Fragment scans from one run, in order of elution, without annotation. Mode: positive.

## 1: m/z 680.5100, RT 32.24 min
184.0720|100%
185.0756|28%
186.0763|13%
262.2512|3%

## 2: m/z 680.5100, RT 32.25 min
184.0026|100%
185.0046|30%
186.0054|12%
624.3865|9%

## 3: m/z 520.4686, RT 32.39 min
288.2488|100%
270.2210|21%
502.4611|20%
264.2219|13%
233.1188|9%
464.3116|9%
265.2096|8%
503.3353|6%
271.2121|3%

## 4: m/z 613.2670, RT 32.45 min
596.2305|100%
239.1457|45%
595.6094|18%
339.9392|17%
557.3326|8%
327.2323|6%
594.5995|5%

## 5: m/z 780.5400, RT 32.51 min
184.0283|100%
185.0017|22%
547.4131|11%
639.5579|8%
548.4200|7%
762.5104|7%
186.0266|6%
593.4126|5%
622.4370|4%

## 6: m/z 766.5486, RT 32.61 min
184.0013|100%
625.5482|95%
748.5552|49%
403.2714|33%
749.5250|26%
364.2737|12%
668.5814|10%
706.5840|9%
377.3166|9%
707.5657|9%
406.2939|8%
679.6098|6%
581.5644|6%
375.2778|5%
390.3089|4%
607.5692|4%
583.4623|4%
661.5259|4%
185.0434|3%

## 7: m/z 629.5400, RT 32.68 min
341.2921|100%
342.2810|45%
345.2544|23%
343.3062|22%
271.1985|8%
611.4960|6%
289.2230|6%
267.2195|5%
573.4979|4%
555.4812|3%
327.3067|3%

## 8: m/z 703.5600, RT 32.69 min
184.0074|100%
184.9880|27%
685.5661|18%
186.0294|9%

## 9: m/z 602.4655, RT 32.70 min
570.4972|100%
584.3995|16%
546.3525|15%
585.3693|9%
313.2758|8%
593.5459|8%
314.2126|6%
319.2932|5%
341.3055|4%
265.2853|4%
476.3090|4%
342.3416|4%
345.2994|3%
346.2523|3%
567.4261|3%

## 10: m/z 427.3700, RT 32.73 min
315.1959|100%
269.1428|65%
185.0480|42%
297.1439|25%
203.0447|16%
287.1665|12%
128.9823|8%
371.2334|5%
409.2473|4%
270.2310|3%

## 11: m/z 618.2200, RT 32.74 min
341.2866|100%
562.3647|65%
600.5223|61%
599.5433|56%
601.3759|46%
342.2428|28%
561.4920|26%
280.1461|21%
558.3312|18%
582.6088|17%
277.1799|12%
339.4043|11%
279.2613|10%
583.4904|9%
308.3586|9%
333.2644|9%
574.4573|8%
259.2398|8%
395.3179|7%
560.6802|7%
543.5751|7%
343.3028|7%
609.6602|7%
265.2596|7%
240.1865|6%
512.4986|6%
281.3277|6%
283.1657|6%
316.3502|5%
352.2847|5%
577.3621|5%
242.2050|5%
477.4549|5%
541.4437|5%
544.5674|5%
293.2596|4%

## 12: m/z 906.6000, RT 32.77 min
888.5700|100%
646.4413|59%
889.8076|27%
850.5515|18%
848.6262|18%
821.5966|17%
624.4802|15%
871.6194|14%
883.6661|13%
645.5702|11%
283.1089|11%
648.8752|11%
746.5953|9%
522.3269|9%
509.1193|9%
833.3698|8%
649.6343|8%
877.6919|8%
664.5954|7%
286.9505|7%
355.0179|7%
679.6599|7%
835.3278|7%
846.6732|7%
796.5087|7%
785.7511|7%
857.6378|7%
782.6652|7%
607.6749|7%
812.6531|6%
725.7119|6%
681.7032|6%
458.3269|6%
858.7159|6%
719.6965|6%
652.6840|5%

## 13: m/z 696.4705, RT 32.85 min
516.4989|100%
679.5063|85%
640.4395|53%
534.5043|41%
518.5101|10%
678.6149|8%
639.4274|6%
504.5129|5%
262.2443|5%
584.4283|5%
517.1057|4%
476.2974|3%

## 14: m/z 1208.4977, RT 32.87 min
1190.8016|100%
949.5817|32%
1151.8378|23%
731.6113|22%
783.3846|22%
842.6463|20%
754.7740|20%
1172.8058|20%
1152.6221|19%
712.6047|18%
1177.9677|18%
1162.5725|17%
1176.7484|16%
552.3601|16%
1005.6626|16%
826.7794|15%
1033.6720|15%
653.1053|15%
553.6520|15%
1119.0236|15%
505.3987|14%
791.6976|14%
1149.8826|13%
691.4614|13%
1138.5642|13%
893.6907|12%
602.5248|12%
1118.0558|12%
784.8500|12%
1086.9065|11%
245.2095|11%
1149.1272|11%
893.0565|10%
298.3555|10%
726.4534|9%
952.5193|9%

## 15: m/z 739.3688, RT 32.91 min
722.3672|100%
680.4469|13%
721.4218|7%
184.0248|7%
365.3455|5%
603.5663|4%
265.1964|3%

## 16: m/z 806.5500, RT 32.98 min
184.0233|100%
607.5974|49%
788.5411|22%
185.0155|19%
606.5615|13%
621.5916|9%
186.0176|6%
605.5984|6%
665.6117|3%

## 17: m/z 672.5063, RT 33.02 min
654.3813|100%
655.5175|73%
270.2815|49%
613.4906|43%
637.5656|19%
585.3110|16%
660.6376|14%
616.4929|13%
184.0745|10%
595.0048|10%
574.5800|8%
628.4537|7%
492.5147|7%
636.4901|7%
626.5901|6%
371.2384|6%
617.3862|6%
337.3048|5%
399.3995|5%
598.3002|5%
560.2299|5%
413.3232|5%
475.3683|5%
656.8331|5%
531.4546|5%
642.6387|5%
610.5250|4%
417.3869|4%
663.2138|4%
518.4848|4%
663.9752|4%
523.6469|4%
537.6435|4%
356.1942|4%
525.4908|4%
478.4008|4%

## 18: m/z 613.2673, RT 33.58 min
596.1440|100%
239.1285|42%
339.9240|16%
557.3079|8%

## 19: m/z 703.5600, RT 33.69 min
184.0085|100%
184.9983|25%
685.6287|21%
186.0772|10%

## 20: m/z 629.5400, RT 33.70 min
341.2745|100%
342.2737|49%
343.2663|23%
345.2521|22%
271.1962|10%
611.5023|8%
289.2025|5%
267.2218|5%
573.4195|5%
555.4984|4%

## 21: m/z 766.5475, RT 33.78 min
625.5253|100%
183.9894|88%
679.5071|44%
748.5109|38%
403.2427|28%
749.4894|23%
375.1810|15%
364.2878|14%
706.6088|9%
707.4772|8%
668.4626|7%
184.8982|5%
406.2521|5%
624.5020|5%
607.6004|4%
377.3006|4%
623.5169|4%
526.3004|4%
392.2410|3%

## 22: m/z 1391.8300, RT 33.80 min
730.5669|100%
688.5448|87%
1362.6855|50%
702.6682|40%
874.5470|31%
580.5645|20%
704.6001|19%
714.4263|18%
660.7439|17%
731.3511|13%

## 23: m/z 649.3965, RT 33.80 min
537.2718|100%
387.1689|66%
363.1690|39%
593.3338|28%
481.2096|28%
495.2621|20%
331.1071|13%
536.2973|11%
307.1071|10%
592.3591|10%
175.1105|6%
419.2311|6%
191.1418|6%
439.2004|5%
443.2304|4%
551.3259|4%

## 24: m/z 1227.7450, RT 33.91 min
1209.9180|100%
1024.7347|57%
1006.7607|54%
986.5862|33%
1042.6539|32%
900.6534|29%
844.6671|28%
1098.7303|28%
862.6324|23%
731.2986|20%
1164.8386|20%
990.4684|18%
750.4611|18%
1008.5824|17%
520.6161|16%
732.4728|14%
930.5627|13%
694.3871|13%
968.6782|12%
1064.6982|11%
1192.9250|11%
1046.7277|11%
366.1747|10%
967.6400|10%
637.2555|10%
752.8446|10%
1007.6960|10%
675.4492|10%
538.6531|10%
985.5505|10%
899.5767|9%
840.5396|9%
929.4390|9%
753.6235|9%
843.5636|9%
1065.8639|8%

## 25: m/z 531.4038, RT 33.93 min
345.1750|100%
513.4036|59%
273.1160|46%
291.1411|33%
475.2783|8%
111.0736|7%
167.0794|5%
512.7514|4%
185.1223|4%

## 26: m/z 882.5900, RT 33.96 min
184.0136|100%
622.4848|39%
864.5401|31%
185.0184|30%
795.5984|13%
186.0439|11%
558.6017|11%
283.0092|10%
557.6450|9%
600.5508|6%
683.6666|6%
822.7674|6%
556.6313|5%
623.6109|5%
621.5737|5%
865.8427|5%
824.7089|4%
571.4128|4%
625.5639|4%
847.6787|3%
779.6998|3%
846.6129|3%

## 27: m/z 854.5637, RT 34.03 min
183.9873|100%
655.5721|73%
794.4875|23%
836.6042|17%
795.5109|11%
669.6053|8%
837.6219|4%
670.5533|4%

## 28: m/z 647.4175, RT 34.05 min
591.3558|100%
535.2935|74%
647.4181|66%
479.2315|12%

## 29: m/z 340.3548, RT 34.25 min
322.2984|100%
304.2619|43%
323.2972|27%
265.2292|27%
247.2781|14%
284.1528|13%
305.2593|13%
135.0772|9%
266.2167|8%
283.2697|8%
95.1003|8%
248.2143|7%
97.0888|6%
149.1339|6%
321.3319|6%
81.0852|6%
121.0569|5%
269.3027|5%
163.1493|5%
123.0461|4%
241.2916|4%
177.0744|4%
111.0897|4%
255.2560|4%
256.3095|4%

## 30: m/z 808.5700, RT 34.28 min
184.0228|100%
650.4655|95%
649.4567|49%
790.5704|28%
621.4598|26%
666.4745|20%
537.3240|17%
184.9742|15%
648.4573|11%
762.5772|10%
667.5518|8%
482.4142|7%
623.5086|6%
606.4395|5%
678.5071|4%
222.0208|3%
749.5558|3%
185.9941|3%

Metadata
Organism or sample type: Homo sapiens
Instrument: LTQ Orbitrap Velos
Preparation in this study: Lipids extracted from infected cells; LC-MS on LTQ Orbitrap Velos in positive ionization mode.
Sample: dose: MOI 5; treatment: icSARS-CoV infection; strain: 2B4; material: cells; time: 0 h post-infection; method: lipidomics, positive ionization, LTQ Orbitrap Velos
Project: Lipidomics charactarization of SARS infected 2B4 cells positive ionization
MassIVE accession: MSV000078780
